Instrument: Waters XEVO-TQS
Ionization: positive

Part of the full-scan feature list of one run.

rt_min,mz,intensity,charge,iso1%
9.50,183.765,2.4e6,-,-
9.53,140.026,2.5e7,-,-
9.53,139.770,2.5e7,-,-
9.53,139.962,2.5e7,-,-
9.53,139.898,2.4e7,-,-
9.53,139.834,2.4e7,-,-
9.53,140.090,2.2e7,-,-
9.53,139.706,2.2e7,-,-
9.53,139.577,2.0e7,-,-
9.53,180.499,2.0e7,-,-
9.53,140.218,1.9e7,-,-
9.53,140.282,1.9e7,-,-
9.53,139.642,1.8e7,-,-
9.53,139.513,1.6e7,-,-
9.53,139.449,1.3e7,-,-
9.53,140.346,1.1e7,-,-
9.53,140.410,6.6e6,-,-
9.53,98.078,4.6e6,-,-
9.53,98.014,4.3e6,-,-
9.53,142.780,3.5e6,-,-
9.53,138.489,3.4e6,-,-
9.53,164.809,3.2e6,-,-
9.53,142.715,3.1e6,-,-
9.53,98.206,2.8e6,-,-
9.57,139.193,6.0e6,-,-
9.57,182.228,4.3e6,-,-
9.57,137.848,3.3e6,-,-
9.57,155.395,3.0e6,-,-
9.57,195.035,2.9e6,-,-
9.60,181.011,4.8e7,-,-
9.60,180.947,4.7e7,-,-
9.60,181.139,4.5e7,-,-
9.60,180.883,4.3e7,-,-
9.60,181.203,4.2e7,-,-
9.60,180.819,4.2e7,-,-
9.60,181.267,4.0e7,-,-
9.60,181.331,3.9e7,-,-
9.60,180.627,3.1e7,-,-
9.60,180.563,2.7e7,-,-
9.60,197.085,1.9e7,-,-
9.60,197.213,1.8e7,-,-
9.60,197.021,1.8e7,-,-
9.60,196.700,1.6e7,-,-
9.60,196.764,1.4e7,-,-
9.60,197.405,1.4e7,-,-
9.60,196.508,1.1e7,-,-
9.60,198.814,9.7e6,-,-
9.60,196.444,7.8e6,-,-
9.60,138.809,7.7e6,-,-
9.60,139.001,7.7e6,-,-
9.60,138.681,7.0e6,-,-
9.60,138.937,6.9e6,-,-
9.60,58.370,6.0e6,-,-
9.60,138.873,5.9e6,-,-
9.60,180.051,5.4e6,-,-
9.60,182.100,5.1e6,-,-
9.60,182.356,4.3e6,-,-
9.60,182.292,4.2e6,-,-
9.60,143.420,3.2e6,-,-
9.60,154.819,2.9e6,-,-
9.60,198.365,2.8e6,-,-
9.60,279.882,2.7e6,-,-
9.60,195.612,2.7e6,-,-
9.60,197.981,2.6e6,-,-
9.60,194.651,2.5e6,-,-
9.60,155.331,2.5e6,-,-
9.60,174.351,2.4e6,-,-
9.60,143.484,2.3e6,-,-
9.64,181.395,3.1e7,-,-
9.64,59.331,2.8e7,-,-
9.64,181.459,2.3e7,-,-
9.64,59.395,2.2e7,-,-
9.64,196.893,1.8e7,-,-
9.64,197.149,1.6e7,-,-
9.64,196.828,1.6e7,-,-
9.64,181.523,1.5e7,-,-
9.64,197.341,1.4e7,-,-
9.64,221.867,1.3e7,-,-
9.64,196.636,1.3e7,-,-
9.64,222.187,1.3e7,-,-
9.64,221.995,1.2e7,-,-
9.64,181.587,1.2e7,-,-
9.64,221.803,1.1e7,-,-
9.64,180.435,1.1e7,-,-
9.64,222.059,1.1e7,-,-
9.64,196.572,1.1e7,-,-
9.64,222.123,1.1e7,-,-
9.64,221.931,1.1e7,-,-
9.64,59.459,1.1e7,-,-
9.64,198.942,1.1e7,-,-
9.64,222.443,1.0e7,-,-
9.64,222.251,1.0e7,-,-
9.64,222.315,1.0e7,-,-
9.64,221.739,1.0e7,-,-
9.64,222.379,1.0e7,-,-
9.64,199.198,8.9e6,-,-
9.64,198.878,8.7e6,-,-
9.64,199.262,8.6e6,-,-
9.64,199.390,8.5e6,-,-
9.64,180.371,8.5e6,-,-
9.64,197.469,8.2e6,-,-
9.64,139.065,7.8e6,-,-
9.64,139.257,7.0e6,-,-
9.64,58.434,6.8e6,-,-
9.64,180.179,6.5e6,-,-
9.64,222.571,6.4e6,-,-
9.64,139.129,6.4e6,-,-
9.64,222.507,6.4e6,-,-
9.64,139.321,6.3e6,-,-
9.64,197.533,6.3e6,-,-
9.64,179.602,6.2e6,-,-
9.64,180.243,6.1e6,-,-
9.64,199.454,6.1e6,-,-
9.64,180.115,6.0e6,-,-
9.64,179.858,5.4e6,-,-
9.64,181.651,4.9e6,-,-
9.64,138.553,4.8e6,-,-
9.64,179.986,4.5e6,-,-
9.64,179.666,4.4e6,-,-
9.64,197.597,4.2e6,-,-
9.64,83.092,3.7e6,-,-
9.64,179.922,3.7e6,-,-
9.64,55.488,3.6e6,-,-
9.64,241.142,3.5e6,-,-
9.64,240.693,3.2e6,-,-
9.64,83.284,2.9e6,-,-
9.64,195.740,2.8e6,-,-
9.64,198.237,2.8e6,-,-
9.64,195.548,2.6e6,-,-
9.64,197.661,2.3e6,-,-
9.67,197.277,1.7e7,-,-
9.67,196.957,1.7e7,-,-
9.67,199.326,1.0e7,-,-
9.67,199.134,9.6e6,-,-
9.67,199.006,9.1e6,-,-
9.67,60.420,8.5e6,-,-
9.67,179.538,8.1e6,-,-
9.67,180.307,5.5e6,-,-
9.67,178.386,4.9e6,-,-
9.67,196.380,4.8e6,-,-
9.67,157.509,4.3e6,-,-
9.67,196.316,4.2e6,-,-
9.67,182.420,3.8e6,-,-
9.67,196.060,3.8e6,-,-
9.67,196.252,3.5e6,-,-
9.67,198.301,2.8e6,-,-
9.67,128.498,2.7e6,-,-
9.67,194.907,2.6e6,-,-
9.67,195.484,2.4e6,-,-
9.67,240.885,2.3e6,-,-
9.67,138.105,2.3e6,-,-
9.70,60.356,2.0e7,-,-
9.70,59.523,1.6e7,-,-
9.70,173.903,3.2e6,-,-
9.70,198.173,3.1e6,-,-
9.70,197.789,3.1e6,-,-
9.70,60.484,3.0e6,-,-
9.74,198.493,5.4e6,-,-
9.74,221.547,4.1e6,-,-
9.74,110.695,3.7e6,-,-
9.74,241.462,2.9e6,-,-
9.74,83.348,2.3e6,-,-
9.81,155.908,5.7e6,-,-
9.84,139.898,1.6e7,-,-
9.84,139.834,1.6e7,-,-
9.84,139.962,1.6e7,-,-
9.84,140.090,1.6e7,-,-
9.84,140.026,1.4e7,-,-
9.84,140.154,1.3e7,-,-
9.84,139.770,1.3e7,-,-
9.84,139.642,1.2e7,-,-
9.84,139.513,9.6e6,-,-
